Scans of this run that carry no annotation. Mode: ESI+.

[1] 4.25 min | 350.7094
[101.070,13]
[118.086,28]
[131.117,27]
[132.120,7]
[138.093,6]
[169.135,6]
[199.179,11]
[201.124,100]
[202.125,13]
[214.154,8]
[225.121,9]
[229.118,95]
[230.121,14]
[231.171,12]
[242.150,30]
[243.149,6]
[338.213,6]
[342.203,14]

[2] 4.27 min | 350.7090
[101.071,16]
[118.086,32]
[131.115,38]
[156.101,31]
[183.116,19]
[196.142,13]
[198.089,9]
[199.180,12]
[201.123,100]
[202.123,10]
[214.155,20]
[229.118,70]
[230.124,12]
[242.148,39]
[267.136,10]
[282.178,16]
[293.183,9]
[342.202,10]

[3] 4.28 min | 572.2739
[120.079,13]
[132.082,12]
[199.180,30]
[200.137,13]
[201.124,100]
[202.127,35]
[221.142,14]
[228.187,10]
[229.115,35]
[229.153,24]
[230.158,13]
[233.153,14]
[237.123,10]
[263.139,18]
[325.156,17]
[374.190,13]
[456.247,15]
[499.239,11]

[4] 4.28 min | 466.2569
[132.103,64]
[155.118,21]
[159.091,100]
[159.112,24]
[173.129,23]
[231.124,24]
[255.160,25]
[256.127,19]
[272.175,26]
[287.170,34]
[294.181,20]
[300.168,23]
[337.245,21]
[352.173,20]
[373.183,34]
[398.201,20]
[412.281,53]
[413.293,25]

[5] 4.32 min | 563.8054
[118.086,59]
[120.086,44]
[129.064,39]
[173.126,59]
[201.127,35]
[263.137,61]
[302.169,98]
[312.154,100]
[342.692,42]
[351.702,91]
[373.245,38]
[379.236,53]
[380.231,35]
[397.245,73]
[407.236,64]
[408.232,45]
[425.240,52]
[449.248,58]

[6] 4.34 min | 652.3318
[116.073,17]
[120.081,15]
[136.073,21]
[146.098,22]
[155.098,17]
[159.094,18]
[166.088,17]
[186.128,15]
[201.121,16]
[215.139,100]
[229.114,21]
[229.154,16]
[259.204,16]
[318.190,15]
[361.176,16]
[376.687,17]
[400.177,15]
[585.323,19]

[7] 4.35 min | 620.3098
[132.105,36]
[147.117,34]
[171.114,42]
[190.010,33]
[207.113,72]
[213.045,34]
[235.104,73]
[264.141,36]
[274.158,35]
[281.158,43]
[334.170,68]
[335.132,35]
[341.213,36]
[443.227,33]
[498.320,36]
[534.244,36]
[554.966,37]
[564.313,100]

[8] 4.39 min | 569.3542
[115.962,9]
[118.087,12]
[129.101,17]
[201.124,22]
[212.114,10]
[215.133,9]
[229.117,16]
[229.154,100]
[230.121,12]
[230.163,9]
[242.147,9]
[328.225,9]
[341.254,11]
[342.209,17]
[440.319,10]
[454.779,10]
[470.264,11]
[555.375,11]

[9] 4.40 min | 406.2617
[103.054,15]
[116.064,13]
[120.080,100]
[120.111,16]
[131.028,14]
[146.116,28]
[152.068,14]
[199.181,16]
[233.169,16]
[234.172,13]
[236.145,13]
[267.070,12]
[318.147,14]
[333.250,14]
[333.950,14]
[366.229,12]
[368.684,13]
[385.303,12]

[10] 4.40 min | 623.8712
[185.093,14]
[187.144,100]
[188.145,12]
[203.105,11]
[215.139,50]
[216.142,22]
[227.179,11]
[229.154,12]
[247.111,14]
[263.140,10]
[286.135,18]
[302.177,12]
[357.214,11]
[428.285,12]
[474.289,11]
[495.284,11]
[512.201,13]
[622.025,46]

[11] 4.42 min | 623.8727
[120.081,8]
[147.116,7]
[157.097,15]
[185.091,8]
[187.144,100]
[188.148,16]
[215.138,64]
[216.137,16]
[270.139,14]
[291.154,9]
[302.166,12]
[303.178,13]
[389.199,9]
[414.174,8]
[456.266,8]
[571.319,9]
[600.857,9]
[622.024,35]

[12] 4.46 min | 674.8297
[158.091,9]
[173.124,13]
[174.089,9]
[231.085,10]
[245.185,9]
[260.091,12]
[263.138,100]
[264.136,24]
[267.151,13]
[272.159,10]
[284.161,11]
[289.185,12]
[302.168,12]
[332.212,9]
[343.172,9]
[361.186,9]
[449.204,12]
[613.364,9]

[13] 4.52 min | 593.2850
[136.076,19]
[185.165,62]
[200.138,27]
[201.122,32]
[212.101,26]
[228.133,20]
[229.116,56]
[230.123,22]
[325.184,33]
[341.215,51]
[342.205,100]
[343.200,34]
[425.248,19]
[440.282,19]
[441.259,26]
[442.264,50]
[443.277,23]
[509.272,33]

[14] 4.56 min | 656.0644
[104.053,23]
[132.100,12]
[201.122,100]
[202.127,16]
[203.126,11]
[212.099,18]
[227.125,10]
[229.116,31]
[229.153,34]
[230.121,16]
[230.160,13]
[231.168,16]
[242.150,22]
[343.151,14]
[359.179,22]
[433.237,10]
[442.264,20]
[622.341,11]

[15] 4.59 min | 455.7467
[104.052,11]
[120.083,30]
[169.134,34]
[188.105,9]
[201.075,9]
[228.132,17]
[229.154,100]
[230.155,10]
[231.110,23]
[232.112,12]
[239.092,14]
[316.129,19]
[327.669,10]
[354.308,11]
[373.148,43]
[374.150,14]
[424.258,12]
[425.265,10]

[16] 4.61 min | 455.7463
[121.085,18]
[169.133,38]
[170.130,12]
[197.130,20]
[229.154,100]
[230.154,15]
[231.108,19]
[239.094,26]
[259.105,32]
[288.137,17]
[289.135,12]
[316.126,29]
[359.169,21]
[373.150,31]
[374.155,12]
[396.254,13]
[424.256,10]
[425.261,13]

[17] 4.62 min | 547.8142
[115.961,17]
[129.099,12]
[166.085,12]
[173.128,26]
[199.180,12]
[201.123,14]
[202.125,12]
[229.154,100]
[230.159,24]
[234.118,13]
[268.166,17]
[292.023,12]
[342.205,17]
[379.068,11]
[380.060,11]
[439.295,15]
[468.247,11]
[469.248,12]

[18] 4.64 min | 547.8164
[115.957,13]
[120.083,13]
[169.104,17]
[174.130,13]
[229.155,100]
[230.157,15]
[255.205,14]
[265.117,16]
[277.158,16]
[314.170,15]
[353.264,15]
[384.721,14]
[396.233,15]
[401.267,14]
[444.324,13]
[494.214,14]
[504.750,16]
[523.140,14]

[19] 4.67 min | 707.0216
[120.080,28]
[136.074,14]
[201.120,17]
[213.164,13]
[229.154,100]
[230.157,25]
[248.080,12]
[263.137,15]
[300.189,26]
[312.199,15]
[345.047,15]
[345.160,16]
[357.121,11]
[361.133,11]
[438.189,17]
[525.229,13]
[534.644,15]
[555.167,11]

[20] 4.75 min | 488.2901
[110.073,14]
[132.102,14]
[143.121,14]
[180.101,14]
[246.176,12]
[265.043,13]
[271.104,13]
[299.174,13]
[352.073,12]
[356.963,14]
[385.830,13]
[400.807,12]
[413.266,12]
[414.203,13]
[422.807,27]
[440.251,13]
[454.291,18]
[488.295,100]

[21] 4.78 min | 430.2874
[119.085,40]
[133.089,21]
[135.078,22]
[158.078,21]
[161.136,23]
[209.133,35]
[210.135,18]
[224.153,18]
[237.110,20]
[241.196,19]
[319.242,48]
[320.230,21]
[337.250,92]
[343.906,20]
[370.243,20]
[412.285,100]
[413.282,47]
[430.290,22]

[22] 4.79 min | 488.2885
[124.119,3]
[163.141,3]
[199.150,4]
[201.125,3]
[209.129,3]
[213.164,5]
[227.144,4]
[319.238,4]
[320.249,3]
[337.252,7]
[338.256,3]
[412.281,6]
[413.265,6]
[414.286,6]
[452.269,6]
[470.284,14]
[471.279,4]
[488.296,100]

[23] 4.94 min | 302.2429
[119.073,6]
[120.080,3]
[147.105,4]
[191.169,6]
[204.174,100]
[205.178,20]
[206.183,4]
[212.239,4]
[232.204,14]
[233.206,7]
[260.241,5]
[302.246,12]

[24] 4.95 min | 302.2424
[119.072,6]
[191.170,4]
[204.175,100]
[205.178,19]
[230.190,6]
[232.206,12]

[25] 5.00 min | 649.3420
[104.052,30]
[111.066,18]
[132.100,34]
[156.051,18]
[166.090,16]
[199.132,18]
[217.137,100]
[218.143,19]
[219.134,16]
[229.119,16]
[229.157,20]
[245.133,62]
[330.208,18]
[347.092,17]
[368.123,17]
[404.936,17]
[429.261,17]
[521.055,18]

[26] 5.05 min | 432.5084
[102.055,17]
[111.043,17]
[119.085,100]
[120.092,26]
[126.049,15]
[130.054,16]
[133.064,14]
[135.080,26]
[162.971,18]
[199.108,19]
[209.093,18]
[215.141,30]
[227.224,15]
[243.132,27]
[318.843,16]
[321.982,14]
[372.182,18]
[412.287,15]

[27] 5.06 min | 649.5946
[101.070,16]
[124.081,15]
[125.164,14]
[217.143,20]
[229.154,100]
[230.157,49]
[233.118,15]
[235.104,14]
[245.136,20]
[245.192,14]
[287.163,17]
[331.205,16]
[364.064,15]
[454.130,17]
[470.251,18]
[537.333,14]
[559.110,15]
[623.372,16]

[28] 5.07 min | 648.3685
[120.083,7]
[177.109,8]
[229.156,100]
[230.157,9]
[265.156,7]
[287.169,15]
[314.185,8]
[315.168,15]
[342.235,7]
[400.243,15]
[422.266,9]
[428.247,9]
[470.806,7]
[486.277,8]
[512.922,7]
[546.028,8]
[570.349,8]
[640.355,20]

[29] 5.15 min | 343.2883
[95.086,6]
[109.101,9]
[131.085,5]
[154.111,7]
[172.953,5]
[179.110,5]
[183.175,14]
[198.117,6]
[202.106,5]
[208.964,5]
[240.232,100]
[240.300,5]
[241.232,19]
[243.088,6]
[259.902,5]
[276.940,6]
[314.082,5]
[315.101,5]

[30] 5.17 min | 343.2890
[97.100,5]
[109.099,9]
[110.071,5]
[113.106,5]
[123.119,5]
[164.988,5]
[165.161,6]
[183.172,17]
[204.098,5]
[212.114,4]
[235.086,5]
[239.093,4]
[240.233,100]
[241.235,33]
[244.201,8]
[247.057,6]
[249.960,5]
[262.128,4]

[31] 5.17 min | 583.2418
[136.074,27]
[143.118,17]
[171.080,17]
[182.078,22]
[186.125,16]
[197.122,15]
[217.142,15]
[239.177,24]
[253.132,14]
[294.676,14]
[299.137,14]
[358.166,15]
[413.269,15]
[461.495,18]
[465.184,14]
[495.722,17]
[522.199,16]
[583.251,100]

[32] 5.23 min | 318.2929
[102.090,28]
[119.085,15]
[161.101,14]
[178.039,15]
[196.066,19]
[204.171,17]
[209.004,15]
[209.096,14]
[215.081,19]
[219.080,14]
[247.986,16]
[256.264,100]
[257.266,44]
[258.268,16]
[261.105,16]
[284.931,15]
[300.289,15]
[316.253,21]

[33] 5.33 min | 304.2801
[91.055,35]
[102.056,13]
[110.068,14]
[116.072,20]
[118.090,23]
[119.045,14]
[119.092,14]
[162.981,14]
[212.234,17]
[220.049,18]
[235.104,15]
[239.094,13]
[251.124,14]
[256.262,100]
[256.780,15]
[257.268,17]
[275.113,14]
[286.283,14]

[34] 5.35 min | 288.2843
[97.966,7]
[106.086,100]
[106.135,9]
[107.090,14]
[112.104,7]
[118.083,8]
[128.014,7]
[129.098,9]
[129.111,9]
[130.029,8]
[139.090,8]
[143.002,8]
[147.071,8]
[158.059,8]
[158.915,7]
[205.126,8]
[268.263,16]
[270.277,14]

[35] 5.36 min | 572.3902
[101.106,8]
[129.102,100]
[130.105,8]
[131.104,10]
[136.081,11]
[159.092,12]
[186.124,28]
[187.152,11]
[198.122,9]
[251.149,10]
[288.159,9]
[305.036,9]
[305.179,26]
[455.357,8]
[465.345,10]
[483.363,13]
[484.365,8]
[490.851,11]

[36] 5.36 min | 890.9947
[201.123,10]
[203.068,8]
[229.154,100]
[230.157,8]
[239.084,8]
[247.098,12]
[277.162,14]
[343.232,8]
[372.181,13]
[424.889,8]
[485.267,10]
[504.763,8]
[526.260,8]
[527.295,8]
[687.153,9]
[712.122,9]
[840.488,8]
[868.529,15]

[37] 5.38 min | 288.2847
[102.094,9]
[106.085,100]
[107.063,10]
[107.091,9]
[108.092,10]
[113.062,9]
[123.067,8]
[136.934,9]
[149.011,9]
[186.130,8]
[229.194,9]
[230.122,9]
[233.106,9]
[244.961,11]
[262.895,10]
[268.264,13]
[270.276,17]
[271.280,10]

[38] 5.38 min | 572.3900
[129.104,100]
[160.080,15]
[169.104,17]
[171.125,17]
[181.095,17]
[186.121,23]
[216.100,15]
[229.153,15]
[287.178,15]
[299.130,19]
[305.184,19]
[417.991,17]
[423.096,18]
[436.334,15]
[448.782,17]
[465.291,18]
[465.337,26]
[473.216,17]

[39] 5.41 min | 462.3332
[109.105,21]
[166.052,22]
[184.072,62]
[202.072,22]
[211.137,20]
[237.964,21]
[244.849,21]
[252.268,46]
[254.180,25]
[260.011,22]
[264.266,83]
[265.250,21]
[265.274,21]
[282.279,100]
[283.278,61]
[288.169,22]
[302.302,27]
[313.793,21]

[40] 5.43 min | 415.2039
[103.054,13]
[107.087,12]
[112.037,14]
[119.085,100]
[135.081,21]
[136.086,12]
[141.102,14]
[142.077,12]
[143.119,14]
[170.119,14]
[187.122,12]
[244.128,11]
[294.867,13]
[305.901,12]
[313.208,13]
[314.939,13]
[333.246,13]
[344.888,13]

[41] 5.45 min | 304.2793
[88.078,12]
[91.055,12]
[116.071,31]
[118.088,23]
[118.968,13]
[122.082,45]
[165.100,15]
[165.980,12]
[176.023,12]
[209.128,14]
[212.234,20]
[224.235,17]
[229.053,15]
[254.291,13]
[256.226,13]
[256.262,100]
[256.321,13]
[257.268,27]

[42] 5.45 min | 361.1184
[126.056,15]
[137.132,15]
[168.090,17]
[185.131,16]
[186.970,24]
[188.108,16]
[189.096,21]
[196.106,42]
[209.107,16]
[213.103,17]
[216.129,14]
[256.002,100]
[257.999,50]
[282.149,15]
[322.164,14]
[325.098,18]
[338.164,14]
[350.940,14]

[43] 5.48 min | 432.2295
[103.057,10]
[105.071,11]
[107.085,18]
[111.042,9]
[119.085,42]
[129.056,8]
[133.064,100]
[134.068,7]
[135.080,25]
[147.121,7]
[171.078,6]
[199.106,7]
[227.110,7]
[247.004,7]
[249.093,6]
[263.130,7]
[339.280,6]
[359.356,8]

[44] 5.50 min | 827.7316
[133.112,12]
[136.074,46]
[138.079,13]
[253.117,100]
[254.126,12]
[300.183,13]
[366.192,15]
[370.186,16]
[401.220,14]
[409.699,13]
[412.259,17]
[428.248,12]
[481.269,17]
[489.896,12]
[656.271,12]
[665.407,11]
[683.400,13]
[716.836,13]

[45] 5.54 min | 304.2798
[91.053,6]
[102.055,5]
[118.085,14]
[122.082,13]
[128.991,3]
[212.237,7]
[214.245,3]
[224.240,4]
[226.257,6]
[242.249,4]
[256.182,3]
[256.263,100]
[257.267,19]
[286.276,3]
[304.283,5]

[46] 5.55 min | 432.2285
[91.052,16]
[107.085,26]
[110.069,18]
[111.046,34]
[119.085,100]
[120.082,18]
[134.070,16]
[135.080,97]
[145.045,25]
[155.066,17]
[175.096,16]
[233.151,16]
[234.903,18]
[260.142,19]
[263.172,16]
[303.077,18]
[395.410,16]
[399.298,16]

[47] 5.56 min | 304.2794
[104.069,3]
[118.086,13]
[122.082,8]
[212.236,4]
[241.214,3]
[256.263,100]
[257.268,17]
[286.273,6]

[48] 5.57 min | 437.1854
[110.073,12]
[121.096,17]
[122.078,12]
[135.079,11]
[147.114,11]
[155.086,11]
[157.076,11]
[158.157,12]
[167.145,13]
[177.082,13]
[219.036,12]
[254.979,11]
[266.154,11]
[341.176,12]
[341.213,12]
[408.240,12]
[435.232,24]
[437.192,100]

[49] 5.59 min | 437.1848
[98.989,12]
[108.045,10]
[109.103,13]
[112.087,11]
[120.079,20]
[124.998,14]
[154.085,9]
[228.989,11]
[231.019,10]
[258.983,9]
[261.163,9]
[266.989,11]
[274.115,9]
[295.185,9]
[299.116,10]
[369.234,10]
[435.232,10]
[437.190,100]

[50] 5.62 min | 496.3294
[104.107,27]
[105.111,9]
[125.001,17]
[136.079,12]
[184.073,100]
[185.078,15]
[195.173,10]
[216.123,11]
[230.101,10]
[260.078,11]
[286.269,10]
[302.281,9]
[316.076,13]
[399.255,9]
[399.787,10]
[453.745,10]
[477.812,9]
[478.338,10]

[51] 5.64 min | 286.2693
[100.075,47]
[101.079,19]
[107.086,11]
[109.101,11]
[117.069,13]
[118.084,13]
[119.085,14]
[125.002,13]
[133.064,13]
[136.076,12]
[148.902,13]
[177.125,13]
[182.006,11]
[201.081,15]
[226.260,13]
[252.124,12]
[268.263,100]
[269.269,27]

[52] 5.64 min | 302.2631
[91.051,16]
[97.063,10]
[102.056,29]
[103.058,11]
[109.103,10]
[116.069,100]
[158.923,9]
[165.008,13]
[167.099,12]
[181.039,10]
[212.235,25]
[224.141,11]
[224.240,20]
[225.235,12]
[235.138,19]
[238.250,13]
[256.266,12]
[257.256,11]

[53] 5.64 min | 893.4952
[120.061,6]
[229.154,100]
[230.159,14]
[243.153,6]
[341.209,5]
[342.232,8]
[357.176,6]
[430.267,7]
[457.280,5]
[470.259,10]
[527.286,6]
[585.317,7]
[612.316,6]
[635.346,7]
[640.337,8]
[698.400,8]
[736.166,6]
[755.918,6]

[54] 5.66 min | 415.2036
[103.054,7]
[105.072,9]
[106.066,8]
[107.083,24]
[111.043,11]
[117.067,16]
[119.085,100]
[120.089,10]
[129.102,12]
[133.067,7]
[135.078,24]
[136.088,7]
[137.129,9]
[139.933,9]
[141.057,7]
[146.996,8]
[187.089,7]
[223.026,7]

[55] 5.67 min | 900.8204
[219.121,7]
[229.154,100]
[230.155,13]
[249.140,7]
[306.158,7]
[344.249,8]
[413.259,7]
[468.246,7]
[499.283,8]
[574.370,6]
[585.306,12]
[586.328,7]
[619.145,7]
[627.968,8]
[635.840,7]
[682.090,8]
[739.380,7]
[868.492,7]

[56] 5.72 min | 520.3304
[95.011,11]
[104.108,18]
[105.067,6]
[111.117,7]
[125.001,7]
[184.073,100]
[185.076,10]
[186.076,6]
[205.190,6]
[277.182,6]
[284.214,7]
[337.275,13]
[339.288,6]
[354.874,8]
[361.289,7]
[433.941,8]
[437.182,9]
[467.137,7]

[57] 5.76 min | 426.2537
[107.087,10]
[109.101,9]
[123.114,7]
[135.078,10]
[136.920,9]
[143.045,7]
[151.146,9]
[154.021,6]
[155.010,14]
[158.050,13]
[190.951,7]
[211.204,9]
[254.248,21]
[255.250,7]
[285.126,7]
[285.242,100]
[286.244,19]
[341.131,8]

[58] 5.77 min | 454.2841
[95.085,12]
[119.082,18]
[121.103,15]
[132.984,12]
[135.083,15]
[135.114,12]
[136.121,11]
[149.130,13]
[156.078,15]
[157.058,13]
[160.075,11]
[238.083,13]
[280.261,19]
[282.279,12]
[303.122,15]
[311.257,100]
[313.270,58]
[441.918,12]

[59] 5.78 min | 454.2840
[93.071,10]
[104.109,11]
[121.102,10]
[137.134,14]
[139.111,10]
[155.007,9]
[164.141,10]
[173.019,15]
[193.101,11]
[198.053,11]
[282.279,22]
[287.009,10]
[310.922,11]
[311.256,72]
[313.272,100]
[314.277,40]
[317.300,9]
[332.984,12]

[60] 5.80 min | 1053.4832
[136.074,21]
[252.080,14]
[269.111,70]
[270.115,19]
[358.173,100]
[359.170,30]
[360.181,16]
[386.189,15]
[425.210,18]
[471.252,18]
[472.267,18]
[512.240,32]
[513.245,22]
[515.225,19]
[659.309,19]
[660.312,18]
[687.308,19]
[873.413,20]

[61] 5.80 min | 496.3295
[98.984,4]
[104.106,26]
[105.110,4]
[123.082,5]
[124.996,9]
[131.088,4]
[154.134,4]
[184.073,100]
[185.075,15]
[187.941,4]
[258.106,6]
[268.163,4]
[302.994,4]
[323.021,4]
[359.254,4]
[412.065,4]
[478.326,9]
[478.377,4]

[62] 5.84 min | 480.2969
[93.073,13]
[95.086,32]
[97.101,23]
[104.109,24]
[131.126,16]
[147.124,14]
[184.074,21]
[185.081,15]
[216.059,12]
[220.076,13]
[261.157,12]
[337.275,37]
[338.273,23]
[339.287,100]
[340.291,27]
[371.792,14]
[421.782,15]
[434.248,13]

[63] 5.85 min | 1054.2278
[203.108,15]
[212.111,13]
[230.161,14]
[269.115,18]
[273.112,13]
[319.233,12]
[358.170,100]
[358.838,13]
[359.169,20]
[432.220,13]
[440.277,14]
[471.255,26]
[512.262,16]
[513.252,14]
[584.348,13]
[641.296,12]
[660.307,12]
[918.951,12]

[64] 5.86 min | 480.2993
[121.102,22]
[132.090,18]
[135.116,20]
[184.074,15]
[247.245,17]
[265.253,25]
[266.262,16]
[266.284,15]
[311.128,21]
[330.757,18]
[337.273,56]
[337.791,15]
[339.289,100]
[340.290,28]
[401.794,19]
[402.819,16]
[422.765,15]
[425.835,22]

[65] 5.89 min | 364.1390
[120.078,16]
[129.033,21]
[136.920,56]
[138.919,20]
[141.998,17]
[154.932,74]
[172.941,100]
[174.973,22]
[190.955,67]
[192.951,21]
[195.966,18]
[197.987,19]
[199.997,19]
[202.105,25]
[213.966,18]
[262.176,20]
[346.133,21]
[352.182,18]

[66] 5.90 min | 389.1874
[129.094,14]
[136.072,15]
[136.920,100]
[149.021,33]
[154.932,54]
[156.925,19]
[167.037,15]
[172.941,85]
[173.942,16]
[174.975,24]
[176.980,15]
[179.980,39]
[190.953,76]
[197.991,51]
[198.988,16]
[199.988,15]
[261.177,19]
[343.160,31]

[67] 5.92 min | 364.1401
[110.070,31]
[111.969,15]
[119.050,16]
[120.923,17]
[136.079,15]
[136.921,100]
[154.932,78]
[172.941,88]
[190.953,51]
[192.875,27]
[197.991,27]
[208.966,18]
[213.970,17]
[227.176,21]
[262.181,19]
[267.171,15]
[317.201,18]
[359.130,16]

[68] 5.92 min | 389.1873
[129.095,27]
[136.921,100]
[154.932,79]
[172.943,77]
[174.974,21]
[190.953,93]
[197.992,50]
[198.992,25]
[199.980,18]
[208.965,22]
[209.174,20]
[213.968,17]
[261.174,27]
[307.142,19]
[326.856,17]
[341.123,25]
[343.160,26]
[359.147,18]

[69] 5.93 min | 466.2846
[97.064,17]
[104.109,18]
[121.105,19]
[140.142,16]
[150.025,17]
[153.131,15]
[172.944,30]
[184.073,19]
[252.884,15]
[304.137,17]
[325.271,100]
[348.820,20]
[350.233,15]
[362.154,16]
[365.259,20]
[424.338,22]
[437.186,16]
[463.302,20]

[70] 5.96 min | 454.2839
[95.084,8]
[124.018,5]
[144.012,4]
[149.130,5]
[155.009,12]
[178.166,5]
[189.033,5]
[201.188,5]
[216.068,5]
[239.096,7]
[239.234,8]
[257.248,5]
[267.147,5]
[282.276,21]
[283.280,10]
[311.254,9]
[313.271,100]
[314.275,31]

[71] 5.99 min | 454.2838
[95.084,5]
[109.103,6]
[126.056,6]
[137.132,7]
[147.116,7]
[155.008,13]
[156.016,5]
[172.062,7]
[173.025,7]
[198.047,5]
[216.062,6]
[257.246,7]
[282.275,19]
[283.283,8]
[311.259,13]
[312.258,5]
[313.272,100]
[314.276,28]

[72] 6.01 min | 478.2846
[95.084,14]
[97.099,7]
[107.086,9]
[109.101,18]
[123.116,15]
[135.116,20]
[147.116,7]
[161.132,9]
[163.145,8]
[193.160,7]
[216.065,6]
[263.234,9]
[306.278,8]
[337.274,100]
[338.276,27]
[339.287,54]
[340.290,15]
[433.233,8]

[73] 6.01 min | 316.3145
[100.073,44]
[102.092,64]
[105.034,20]
[106.086,100]
[107.085,29]
[110.074,22]
[116.112,19]
[145.076,19]
[159.118,18]
[167.987,17]
[191.025,19]
[218.189,31]
[243.051,19]
[272.295,37]
[293.145,19]
[296.224,17]
[296.293,45]
[298.310,93]

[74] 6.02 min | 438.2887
[98.986,15]
[110.079,19]
[119.085,13]
[123.062,22]
[136.077,15]
[137.001,15]
[155.006,21]
[224.117,14]
[228.121,15]
[230.092,14]
[266.280,100]
[285.319,16]
[286.296,16]
[299.258,30]
[321.190,18]
[341.124,15]
[366.945,15]
[378.205,20]

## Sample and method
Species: Homo sapiens
Instrument: maXis
Preparation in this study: Sputum extracted sequentially with ethyl acetate then methanol, dried, redissolved in methanol. Bruker maXis qTOF, water/acetonitrile gradient with 0.1% formic acid, positive mode data-dependent MS/MS.
Clinical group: cystic fibrosis
Extract: ethyl acetate then methanol
Method: maXis qTOF, positive mode
Material: sputum
Project: 4y longitudinal
Keywords: cystic fibrosis, sputum
MassIVE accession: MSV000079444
